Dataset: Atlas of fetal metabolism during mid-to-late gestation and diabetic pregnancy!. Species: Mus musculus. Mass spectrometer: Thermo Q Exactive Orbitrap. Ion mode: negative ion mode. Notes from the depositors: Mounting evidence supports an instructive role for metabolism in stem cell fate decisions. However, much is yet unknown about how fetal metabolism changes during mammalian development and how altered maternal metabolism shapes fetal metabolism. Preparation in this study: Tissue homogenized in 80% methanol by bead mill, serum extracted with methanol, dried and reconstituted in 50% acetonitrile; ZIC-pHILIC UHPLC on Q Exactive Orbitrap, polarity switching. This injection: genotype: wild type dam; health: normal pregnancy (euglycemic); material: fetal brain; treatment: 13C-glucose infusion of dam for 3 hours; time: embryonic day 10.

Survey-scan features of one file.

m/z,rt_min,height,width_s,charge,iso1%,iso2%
365.016,12.11,1.1e4,27,-,-,-
277.056,12.11,1.0e4,27,-,-,-
343.033,12.11,1.0e4,24,-,-,-
187.096,12.11,9.7e3,277,-,-,-
289.058,12.11,9.1e3,28,-,-,-
427.007,12.11,8.6e3,14,-,-,-
252.081,12.11,8.6e3,14,-,-,-
235.121,12.11,8.2e3,164,-,-,-
210.003,12.16,3.6e4,20,-,-,-
351.009,12.16,2.7e4,27,-,-,-
182.979,12.16,2.0e4,48,-,-,-
212.088,12.16,1.8e4,31,-,-,-
131.992,12.16,1.4e4,13,-,-,-
303.012,12.16,1.2e4,17,-,-,-
99.924,12.16,1.2e4,51,-,-,-
116.906,12.16,1.1e4,336,-,-,-
349.044,12.16,9.8e3,20,-,-,-
240.143,12.16,8.5e3,312,-,-,-
187.060,12.16,8.2e3,164,-,-,-
260.917,12.16,7.7e3,72,-,-,-
116.893,12.22,1.2e4,72,-,-,-
184.926,12.22,1.0e4,115,-,-,-
122.023,12.22,9.8e3,329,-,-,-
194.832,12.22,9.3e3,27,-,-,-
209.008,12.28,1.8e5,20,1,8,-
112.003,12.28,1.1e5,20,-,-,-
182.896,12.28,8.3e4,24,-,-,-
183.988,12.28,7.5e4,20,-,-,-
273.883,12.28,4.0e4,93,-,-,-
184.892,12.28,2.8e4,24,-,-,-
94.954,12.28,1.7e4,105,-,-,-
233.102,12.28,8.2e3,48,-,-,-
342.043,12.33,1.7e5,17,1,11,-
159.526,12.33,6.1e4,17,-,-,-
364.025,12.33,4.8e4,21,-,-,-
198.988,12.33,2.8e4,21,-,-,-
440.020,12.33,2.2e4,17,-,-,-
184.952,12.33,2.1e4,94,-,-,-
240.051,12.33,1.7e4,14,-,-,-
386.007,12.33,1.5e4,20,-,-,-
225.999,12.33,1.4e4,14,-,-,-
424.035,12.33,1.2e4,14,-,-,-
440.007,12.33,1.1e4,14,-,-,-
234.004,12.39,1.6e4,17,-,-,-
110.023,12.39,1.5e4,108,-,-,-
137.034,12.39,1.0e4,374,-,-,-
83.993,12.39,9.3e3,290,-,-,-
123.901,12.39,8.0e3,158,-,-,-
183.028,12.44,8.8e4,84,-,-,-
182.956,12.44,6.9e4,206,-,-,-
185.026,12.44,2.8e4,80,-,-,-
380.904,12.44,8.3e3,70,-,-,-
198.953,12.50,1.1e5,161,-,-,-
182.981,12.50,1.6e4,51,-,-,-
104.999,12.50,1.2e4,225,-,-,-
173.081,12.50,1.1e4,188,-,-,-
269.248,12.50,9.0e3,228,-,-,-
180.065,12.50,7.7e3,122,-,-,-
173.044,12.56,1.4e4,56,-,-,-
211.059,12.56,1.4e4,27,-,-,-
373.065,12.56,8.5e3,14,-,-,-
293.050,12.56,7.2e3,17,-,-,-
131.081,12.62,8.1e4,27,-,-,-
182.899,12.62,7.2e4,24,-,-,-
235.078,12.62,5.2e4,24,-,-,-
293.063,12.62,4.6e4,24,-,-,-
271.081,12.62,3.7e4,24,-,-,-
229.061,12.62,3.2e4,24,-,-,-
301.050,12.62,2.7e4,27,-,-,-
384.191,12.62,2.4e4,24,-,-,-
253.076,12.62,2.3e4,20,-,-,-
184.895,12.62,2.3e4,52,-,-,-
257.086,12.62,2.3e4,24,-,-,-
174.101,12.62,2.1e4,24,-,-,-
295.033,12.62,2.1e4,27,-,-,-
369.197,12.62,2.0e4,17,-,-,-
315.044,12.62,1.9e4,27,-,-,-
347.215,12.62,1.3e4,14,-,-,-
319.048,12.62,1.1e4,27,-,-,-
127.947,12.62,8.7e3,147,-,-,-
302.927,12.62,8.1e3,55,-,-,-
213.083,12.67,3.3e4,24,-,-,-
279.068,12.67,3.2e4,27,-,-,-
178.059,12.67,2.5e4,27,-,-,-
184.952,12.67,2.1e4,51,-,-,-
362.147,12.67,1.4e4,31,-,-,-
173.164,12.67,1.3e4,20,-,-,-
199.953,12.67,1.3e4,119,-,-,-
335.025,12.67,1.2e4,24,-,-,-
156.077,12.67,1.0e4,14,-,-,-
120.044,12.67,8.2e3,108,-,-,-
183.101,12.67,7.7e3,51,-,-,-
220.935,12.73,5.7e4,147,-,-,-
259.920,12.73,1.4e4,147,-,-,-
160.968,12.73,1.4e4,179,-,-,-
278.927,12.73,9.8e3,98,-,-,-
198.923,12.73,7.4e3,99,-,-,-
438.845,12.79,9.8e3,18,-,-,-
378.879,12.79,9.2e3,101,-,-,-
188.993,12.79,8.4e3,14,-,-,-
336.898,12.84,4.0e4,186,1,28,-
219.939,12.84,1.5e4,122,-,-,-
164.983,12.84,1.4e4,90,-,-,-
225.999,12.84,9.2e3,18,-,-,-
237.870,12.84,9.1e3,42,-,-,-
274.906,12.84,9.0e3,81,-,-,-
163.060,12.84,7.7e3,71,-,-,-
99.006,12.84,7.1e3,38,-,-,-
258.920,12.90,7.5e4,136,-,-,-
320.895,12.90,3.2e4,115,-,-,-
277.931,12.90,1.4e4,119,-,-,-
316.911,12.90,1.2e4,88,-,-,-
242.961,12.90,9.9e3,87,-,-,-
128.070,12.90,8.1e3,108,-,-,-
221.935,12.90,7.3e3,74,-,-,-
297.917,12.96,2.0e4,154,-,-,-
398.872,12.96,1.2e4,168,-,-,-
163.986,12.96,7.6e3,31,-,-,-
236.909,12.96,7.4e3,102,-,-,-
298.913,13.02,7.9e4,136,1,17,7
183.030,13.02,7.2e4,42,-,-,-
182.988,13.02,7.0e4,35,-,-,-
196.975,13.02,4.1e4,21,-,-,-
197.957,13.02,2.7e4,140,-,-,-
138.986,13.02,2.6e4,126,-,-,-
185.028,13.02,2.5e4,31,-,-,-
112.936,13.02,2.1e4,32,-,-,-
275.935,13.02,1.9e4,115,-,-,-
335.901,13.02,1.2e4,168,-,-,-
338.894,13.02,1.0e4,109,-,-,-
234.921,13.02,7.1e3,46,-,-,-
198.966,13.02,7.1e3,42,-,-,-
187.119,13.08,7.0e4,28,-,-,-
182.955,13.08,6.9e4,143,-,-,-
317.873,13.08,2.1e4,25,-,-,-
358.879,13.08,1.9e4,95,-,-,-
94.969,13.08,1.5e4,63,-,-,-
209.101,13.08,1.4e4,22,-,-,-
360.868,13.08,1.2e4,182,-,-,-
238.910,13.08,8.9e3,67,-,-,-
330.039,13.08,8.0e3,56,-,-,-
173.017,13.08,7.4e3,60,-,-,-
206.046,13.13,7.2e4,332,-,-,-
276.931,13.13,6.6e4,133,-,-,-
184.989,13.13,2.2e4,49,-,-,-
260.929,13.13,1.7e4,143,-,-,-
152.070,13.13,9.3e3,186,-,-,-
420.853,13.13,7.8e3,53,-,-,-
94.992,13.20,1.8e5,76,-,-,-
182.991,13.20,7.6e4,39,-,-,-
257.924,13.20,2.3e4,158,-,-,-
166.110,13.20,9.0e3,113,-,-,-
166.076,13.20,8.6e3,32,-,-,-
182.938,13.26,6.2e4,68,-,-,-
152.970,13.26,1.3e4,290,-,-,-
230.904,13.26,7.7e3,47,-,-,-
376.878,13.26,7.2e3,42,-,-,-
284.048,13.31,9.9e3,179,-,-,-
319.898,13.31,9.5e3,133,-,-,-
260.892,13.31,8.5e3,80,-,-,-
167.053,13.31,8.4e3,196,-,-,-
410.041,13.31,7.2e3,39,-,-,-
408.889,13.38,1.2e4,291,-,-,-
432.898,13.38,7.5e3,127,-,-,-
156.938,13.44,1.3e4,287,-,-,-
307.994,13.44,9.6e3,179,-,-,-
125.059,13.44,7.5e3,43,-,-,-
280.904,13.49,2.4e4,283,-,-,-
360.887,13.49,1.4e4,165,-,-,-
174.940,13.49,1.4e4,210,-,-,-
290.016,13.49,1.2e4,213,-,-,-
75.993,13.49,1.0e4,318,-,-,-
266.037,13.49,7.1e3,57,-,-,-
250.036,13.56,6.5e4,336,-,-,-
225.003,13.56,2.5e4,25,-,-,-
172.975,13.56,1.7e4,223,-,-,-
150.937,13.56,1.7e4,315,-,-,-
258.903,13.56,8.2e3,63,-,-,-
276.943,13.56,7.2e3,82,-,-,-
74.992,13.61,6.6e4,343,-,-,-
94.969,13.61,1.6e4,78,-,-,-
182.945,13.61,1.6e4,46,-,-,-
305.994,13.61,1.3e4,210,-,-,-
266.010,13.61,9.3e3,162,-,-,-
210.917,13.61,7.8e3,116,-,-,-
172.916,13.68,2.0e4,311,-,-,-
214.933,13.68,1.9e4,196,-,-,-
76.990,13.68,1.3e4,343,-,-,-
228.204,13.68,8.9e3,165,-,-,-
234.157,13.68,8.1e3,43,-,-,-
111.007,13.68,8.0e3,140,-,-,-
269.212,13.68,7.4e3,64,-,-,-
118.008,13.68,7.3e3,46,-,-,-
148.961,13.73,2.9e4,203,-,-,-
184.936,13.73,1.8e4,60,-,-,-
184.927,13.73,8.7e3,103,-,-,-
134.980,13.73,7.1e3,130,-,-,-
260.873,13.79,1.6e5,25,-,-,-
118.941,13.79,7.2e4,29,-,-,-
184.952,13.79,2.2e4,186,-,-,-
